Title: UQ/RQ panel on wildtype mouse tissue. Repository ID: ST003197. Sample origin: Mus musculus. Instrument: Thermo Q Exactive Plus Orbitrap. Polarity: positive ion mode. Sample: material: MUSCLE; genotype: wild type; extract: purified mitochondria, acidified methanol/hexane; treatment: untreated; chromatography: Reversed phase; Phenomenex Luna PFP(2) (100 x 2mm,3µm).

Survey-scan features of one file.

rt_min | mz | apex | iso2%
9.72 | 615.702 | 1.8e4 | -
9.72 | 824.616 | 1.6e4 | -
9.72 | 797.616 | 1.6e4 | -
9.72 | 695.680 | 1.6e4 | -
9.72 | 646.678 | 1.5e4 | -
9.72 | 603.781 | 1.5e4 | -
9.72 | 683.683 | 1.4e4 | -
9.72 | 827.628 | 1.4e4 | -
9.72 | 760.447 | 1.4e4 | -
9.72 | 799.603 | 1.2e4 | -
9.72 | 732.417 | 1.2e4 | -
9.72 | 810.595 | 3.3e4 | -
9.72 | 680.689 | 2.6e4 | -
9.72 | 614.712 | 2.6e4 | -
9.72 | 661.713 | 2.3e4 | -
9.72 | 630.789 | 2.3e4 | -
9.72 | 697.653 | 2.3e4 | -
9.72 | 696.662 | 2.2e4 | -
9.72 | 635.767 | 2.1e4 | -
9.72 | 717.665 | 2.1e4 | -
9.72 | 657.984 | 2.0e4 | -
9.72 | 834.602 | 2.0e4 | -
9.72 | 606.787 | 1.9e4 | -
9.72 | 844.674 | 1.8e4 | -
9.72 | 724.523 | 1.8e4 | -
9.72 | 932.543 | 1.7e4 | -
9.72 | 872.724 | 1.6e4 | -
9.72 | 605.778 | 1.6e4 | -
9.72 | 715.662 | 1.6e4 | -
9.72 | 625.398 | 1.5e4 | -
9.72 | 687.642 | 1.3e4 | -
9.72 | 655.778 | 1.3e4 | -
9.72 | 887.750 | 1.3e4 | -
9.72 | 914.559 | 1.3e4 | -
9.72 | 608.773 | 1.3e4 | -
9.72 | 884.553 | 1.2e4 | -
9.72 | 602.777 | 1.2e4 | -
9.73 | 776.553 | 3.1e4 | -
9.73 | 763.602 | 2.9e4 | -
9.73 | 636.766 | 2.9e4 | -
9.73 | 678.697 | 2.8e4 | -
9.73 | 948.561 | 2.4e4 | -
9.73 | 707.689 | 2.4e4 | -
9.73 | 947.553 | 2.0e4 | -
9.73 | 701.745 | 2.0e4 | -
9.73 | 835.597 | 2.0e4 | -
9.73 | 779.582 | 1.9e4 | -
9.73 | 693.705 | 1.8e4 | -
9.73 | 828.654 | 1.8e4 | -
9.73 | 687.724 | 1.8e4 | -
9.73 | 831.617 | 1.7e4 | -
9.73 | 748.680 | 1.6e4 | -
9.73 | 718.681 | 1.6e4 | -
9.73 | 858.690 | 1.6e4 | -
9.73 | 629.691 | 1.6e4 | -
9.73 | 708.703 | 1.5e4 | -
9.73 | 898.735 | 1.4e4 | -
9.73 | 964.574 | 1.3e4 | -
9.73 | 765.652 | 1.3e4 | -
9.73 | 936.548 | 1.2e4 | -
9.73 | 643.743 | 1.2e4 | -
9.73 | 841.655 | 1.2e4 | -
9.73 | 689.720 | 3.1e4 | -
9.73 | 690.737 | 3.1e4 | -
9.73 | 692.726 | 2.2e4 | -
9.73 | 870.688 | 1.9e4 | -
9.73 | 946.559 | 1.8e4 | -
9.73 | 619.767 | 1.8e4 | -
9.73 | 773.443 | 1.8e4 | -
9.73 | 744.677 | 1.3e4 | -
9.73 | 637.760 | 1.3e4 | -
9.73 | 629.780 | 1.2e4 | -
9.73 | 691.720 | 2.7e4 | -
9.73 | 681.700 | 2.5e4 | -
9.73 | 700.751 | 2.3e4 | -
9.73 | 811.602 | 2.0e4 | -
9.73 | 847.625 | 1.9e4 | -
9.73 | 802.642 | 1.8e4 | -
9.73 | 604.775 | 1.6e4 | -
9.73 | 719.685 | 1.4e4 | -
9.73 | 617.781 | 1.4e4 | -
9.73 | 714.651 | 1.3e4 | -
9.73 | 663.715 | 1.9e4 | -
9.73 | 660.723 | 1.7e4 | -
9.73 | 872.703 | 1.7e4 | -
9.73 | 706.709 | 1.7e4 | -
9.73 | 745.675 | 1.3e4 | -
9.73 | 903.573 | 1.3e4 | -
9.73 | 659.705 | 1.3e4 | -
9.73 | 922.548 | 1.2e4 | -
9.74 | 947.567 | 1.6e4 | -
9.74 | 687.740 | 1.3e4 | -
9.74 | 757.696 | 1.2e4 | -
9.74 | 627.785 | 1.2e4 | -
9.74 | 901.762 | 3.5e4 | -
9.74 | 681.690 | 1.8e4 | -
9.74 | 618.784 | 1.8e4 | -
9.74 | 894.689 | 1.3e4 | -
9.74 | 729.680 | 1.4e4 | -
9.74 | 617.792 | 1.5e4 | -
9.75 | 832.598 | 1.5e4 | -
9.75 | 736.561 | 1.9e4 | -
9.75 | 752.556 | 3.6e4 | -
9.75 | 926.762 | 2.8e4 | -
9.75 | 886.769 | 2.6e4 | -
9.75 | 744.552 | 2.1e4 | -
9.75 | 733.557 | 1.4e4 | -
9.76 | 806.443 | 2.3e4 | 22
9.76 | 804.436 | 2.2e4 | -
9.76 | 778.565 | 2.1e4 | -
9.76 | 859.709 | 1.6e4 | -
9.76 | 870.715 | 1.6e4 | -
9.76 | 914.766 | 1.5e4 | -
9.76 | 870.700 | 1.8e4 | -
9.76 | 844.672 | 1.8e4 | -
9.76 | 651.535 | 1.6e4 | -
9.76 | 788.502 | 1.6e4 | -
9.76 | 777.552 | 1.4e4 | -
9.76 | 852.444 | 1.3e4 | -
9.76 | 884.742 | 1.3e4 | -
9.76 | 952.771 | 1.2e4 | -
9.76 | 813.695 | 3.0e4 | -
9.76 | 759.580 | 2.9e4 | -
9.76 | 805.441 | 2.2e4 | -
9.76 | 927.761 | 1.9e4 | -
9.76 | 795.560 | 1.9e4 | -
9.76 | 763.608 | 3.0e4 | -
9.76 | 768.557 | 2.3e4 | -
9.76 | 839.548 | 1.6e4 | -
9.76 | 853.465 | 1.2e4 | -
9.77 | 901.749 | 4.0e4 | -
9.77 | 795.574 | 1.8e4 | -
9.77 | 887.766 | 1.5e4 | -
9.77 | 728.559 | 3.8e4 | -
9.77 | 736.575 | 3.0e4 | -
9.77 | 838.529 | 2.9e4 | -
9.77 | 846.610 | 2.4e4 | -
9.77 | 750.535 | 2.1e4 | -
9.77 | 746.574 | 2.1e4 | -
9.77 | 730.572 | 4.3e4 | -
9.77 | 606.553 | 2.9e4 | -
9.77 | 623.504 | 2.5e4 | -
9.77 | 718.567 | 2.2e4 | -
9.77 | 703.532 | 1.8e4 | -
9.77 | 732.554 | 3.4e4 | -
9.77 | 816.713 | 2.3e4 | -
9.77 | 784.588 | 2.1e4 | -
9.78 | 787.612 | 3.3e4 | -
9.78 | 783.572 | 2.2e4 | -
9.78 | 702.538 | 1.9e4 | -
9.78 | 859.702 | 1.2e4 | -
9.78 | 846.624 | 2.4e4 | -
9.78 | 725.518 | 1.7e4 | -
9.78 | 903.761 | 1.3e4 | -
9.78 | 759.574 | 2.9e4 | -
9.78 | 818.594 | 2.6e4 | -
9.78 | 729.562 | 1.9e4 | -
9.78 | 813.545 | 1.8e4 | -
9.78 | 625.519 | 1.3e4 | -
9.79 | 832.597 | 1.3e4 | -
9.79 | 840.566 | 4.0e4 | -
9.79 | 814.540 | 2.2e4 | -
9.79 | 746.588 | 1.9e4 | -
9.79 | 767.552 | 1.3e4 | -
9.79 | 733.548 | 1.2e4 | -
9.80 | 628.539 | 1.6e4 | -
9.80 | 753.553 | 1.4e4 | -
9.80 | 720.562 | 2.3e4 | -
9.80 | 747.504 | 2.2e4 | -
9.80 | 801.444 | 1.2e4 | -
9.81 | 675.498 | 1.3e4 | -
9.81 | 837.545 | 4.5e4 | -
9.81 | 839.557 | 1.5e4 | -
9.82 | 629.548 | 1.4e4 | -
9.83 | 803.446 | 2.0e4 | -
9.83 | 748.511 | 1.5e4 | -
9.84 | 824.464 | 1.3e4 | -
9.88 | 746.584 | 1.3e4 | -
9.88 | 628.533 | 1.2e4 | -
9.93 | 814.549 | 1.4e4 | -
9.93 | 740.540 | 1.3e4 | -
9.95 | 787.608 | 1.8e4 | -
9.96 | 814.702 | 1.4e4 | -
9.96 | 768.560 | 1.5e4 | -
9.97 | 748.517 | 1.2e4 | -
9.97 | 708.500 | 1.5e4 | -
9.97 | 767.559 | 1.6e4 | -
9.98 | 887.562 | 1.2e4 | -
10.01 | 784.586 | 1.7e4 | -
10.02 | 786.605 | 2.1e4 | -
10.02 | 769.492 | 2.5e4 | -
10.02 | 756.552 | 3.4e4 | -
10.02 | 909.544 | 1.4e4 | -
10.02 | 624.857 | 1.3e4 | -
10.03 | 828.549 | 1.3e4 | -
10.03 | 793.483 | 1.4e4 | -
10.04 | 786.497 | 2.1e4 | -
10.04 | 757.558 | 1.5e4 | -
10.04 | 771.512 | 3.3e4 | -
10.04 | 747.496 | 1.5e4 | -
